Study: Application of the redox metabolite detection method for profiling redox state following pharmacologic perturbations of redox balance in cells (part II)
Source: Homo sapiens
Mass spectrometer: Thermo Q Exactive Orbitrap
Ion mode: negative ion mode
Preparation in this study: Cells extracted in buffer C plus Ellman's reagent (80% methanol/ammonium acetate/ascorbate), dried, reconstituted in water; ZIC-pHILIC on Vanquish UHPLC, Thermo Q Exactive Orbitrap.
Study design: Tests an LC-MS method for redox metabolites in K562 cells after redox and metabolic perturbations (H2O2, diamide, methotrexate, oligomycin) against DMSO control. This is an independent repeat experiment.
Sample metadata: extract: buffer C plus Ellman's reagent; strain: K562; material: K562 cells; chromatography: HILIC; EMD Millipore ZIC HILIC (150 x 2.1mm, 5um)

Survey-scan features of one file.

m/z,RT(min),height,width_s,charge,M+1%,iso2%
220.147,19.55,6.4e4,45,-,-,-
718.610,19.55,6.3e4,9,-,-,-
95.986,19.59,9.8e5,11,-,-,-
139.976,19.59,9.4e5,11,-,-,-
74.968,19.59,6.5e5,11,-,-,-
278.852,19.59,5.5e5,20,-,-,-
320.844,19.59,4.1e5,17,1,5,26
458.757,19.59,1.9e5,17,-,-,-
116.955,19.59,1.6e5,11,-,-,-
420.801,19.59,1.5e5,15,-,-,-
116.964,19.59,1.3e5,15,-,-,-
194.908,19.59,8.5e4,17,-,-,-
161.009,19.59,8.2e4,26,-,-,-
756.567,19.59,7.6e4,13,-,-,-
113.025,19.59,6.3e4,26,-,-,-
130.051,19.59,6.2e4,24,-,-,-
414.767,19.63,9.1e5,17,1,6,-
496.712,19.63,7.4e5,17,-,-,-
498.710,19.63,3.1e5,16,-,-,-
634.626,19.63,2.8e5,23,1,17,58
172.917,19.63,1.5e5,61,-,-,-
98.948,19.63,1.0e5,11,-,-,-
696.628,19.63,6.9e4,18,-,-,-
418.763,19.63,6.4e4,15,-,-,-
552.678,19.65,2.3e5,18,1,4,-
254.872,19.66,4.4e5,19,-,-,-
596.669,19.66,3.0e5,17,-,-,-
116.955,19.66,2.2e5,17,-,-,-
116.964,19.66,1.9e5,22,-,-,-
174.924,19.66,1.0e5,13,-,-,-
460.754,19.66,7.9e4,10,-,-,-
774.539,19.66,6.9e4,33,-,-,-
638.623,19.66,6.2e4,10,-,-,-
376.811,19.66,6.1e4,13,-,-,-
216.916,19.70,1.0e6,24,-,-,-
612.645,19.70,5.7e5,17,1,9,48
172.926,19.70,5.2e5,22,-,-,-
240.858,19.70,4.1e5,16,-,-,-
260.906,19.70,4.0e5,21,-,-,-
416.764,19.70,3.3e5,20,-,-,-
177.932,19.70,1.9e5,17,-,-,-
554.678,19.70,1.6e5,13,-,-,-
218.914,19.70,1.5e5,24,-,-,-
752.558,19.70,1.5e5,20,-,-,-
256.870,19.70,1.5e5,11,-,-,-
516.682,19.70,1.4e5,18,-,-,-
674.646,19.70,1.4e5,11,-,-,-
598.668,19.70,1.3e5,17,-,-,-
538.728,19.70,1.2e5,14,-,-,-
236.851,19.70,1.2e5,17,-,-,-
97.984,19.70,1.2e5,26,-,-,-
872.498,19.70,1.2e5,15,-,-,-
300.860,19.70,1.2e5,15,-,-,-
340.814,19.70,1.1e5,17,-,-,-
141.974,19.70,1.1e5,24,-,-,-
772.541,19.70,1.1e5,30,-,-,-
254.863,19.70,1.1e5,20,-,-,-
910.453,19.70,1.0e5,20,-,-,-
314.851,19.70,9.5e4,20,-,-,-
478.727,19.70,9.4e4,10,-,-,-
440.771,19.70,8.5e4,11,-,-,-
754.557,19.70,7.1e4,17,-,-,-
474.730,19.72,7.0e5,19,1,5,53
574.687,19.72,2.0e5,15,-,-,-
636.689,19.72,9.4e4,14,-,-,-
576.685,19.72,9.2e4,14,-,-,-
676.645,19.72,7.1e4,17,-,-,-
143.108,19.73,4.9e5,30,-,-,-
298.862,19.73,4.8e5,20,-,-,-
650.600,19.73,4.2e5,15,-,-,-
568.653,19.73,3.5e5,17,-,-,-
296.824,19.73,3.0e5,13,-,-,-
536.730,19.73,2.7e5,16,-,-,-
652.598,19.73,2.3e5,22,-,-,-
378.770,19.73,2.2e5,17,-,-,-
116.956,19.73,2.2e5,22,-,-,-
392.785,19.73,1.7e5,17,-,-,-
398.819,19.73,1.7e5,8,-,-,-
788.514,19.73,1.6e5,17,-,-,-
712.602,19.73,1.5e5,20,-,-,-
240.864,19.73,1.3e5,5,-,-,-
434.737,19.73,1.3e5,16,-,-,-
928.425,19.73,1.2e5,20,-,-,-
888.472,19.73,1.1e5,22,-,-,-
734.584,19.73,1.1e5,33,-,-,-
232.905,19.73,1.0e5,29,-,-,-
616.641,19.73,9.6e4,14,-,-,-
242.895,19.73,8.5e4,21,-,-,-
310.838,19.73,8.1e4,15,-,-,-
736.581,19.73,8.0e4,33,-,-,-
134.970,19.73,7.9e4,30,-,-,-
72.968,19.73,7.1e4,13,-,-,-
210.882,19.73,7.0e4,17,-,-,-
852.515,19.73,6.4e4,20,-,-,-
654.597,19.75,6.4e4,23,-,-,-
750.559,19.77,1.6e5,24,-,-,-
236.871,19.77,1.1e5,16,-,-,-
926.426,19.77,1.1e5,17,-,-,-
790.512,19.77,1.1e5,26,-,-,-
912.451,19.77,8.4e4,20,-,-,-
850.516,19.77,7.9e4,15,-,-,-
570.652,19.79,1.8e5,20,-,-,-
139.976,19.81,1.0e6,9,-,-,-
890.470,19.81,1.2e5,22,-,-,-
714.600,19.81,7.7e4,24,-,-,-
91.022,19.92,8.0e5,7,-,-,-
116.964,19.92,1.3e5,15,-,-,-
94.981,19.99,8.1e5,7,-,-,-
618.653,20.08,9.6e4,16,1,15,49
91.022,20.10,8.3e5,11,-,-,-
94.981,20.10,7.5e5,22,-,-,-
536.704,20.14,9.1e4,15,-,-,-
221.155,20.14,9.0e4,43,-,-,-
580.696,20.14,6.3e4,14,-,-,-
602.677,20.14,6.1e4,15,-,-,-
480.738,20.15,1.6e5,19,1,7,-
121.030,20.17,3.1e5,9,-,-,-
342.826,20.21,2.7e5,23,-,-,-
398.793,20.21,1.8e5,21,-,-,-
520.731,20.21,6.8e4,16,-,-,-
344.824,20.21,6.1e4,22,-,-,-
464.764,20.24,9.9e4,19,-,-,-
100.986,20.28,4.7e5,26,-,-,-
94.993,20.28,4.6e5,20,-,-,-
89.024,20.28,2.8e5,111,-,-,-
129.019,20.28,2.1e5,105,-,-,-
382.819,20.28,1.5e5,19,-,-,-
448.790,20.28,8.5e4,20,-,-,-
260.880,20.30,3.5e5,24,-,-,-
298.877,20.32,6.8e4,25,-,-,-
326.852,20.37,1.8e5,26,-,-,-
121.030,20.39,3.2e5,18,-,-,-
128.035,20.46,3.0e5,11,-,-,-
138.020,20.46,1.3e5,87,-,-,-
366.845,20.50,1.0e5,27,-,-,-
94.981,20.68,7.0e5,13,-,-,-
121.030,20.68,3.5e5,15,-,-,-
90.971,20.68,2.5e5,55,-,-,-
156.943,20.68,1.5e5,24,-,-,-
94.993,20.72,5.2e5,24,-,-,-
122.968,20.72,2.4e5,31,-,-,-
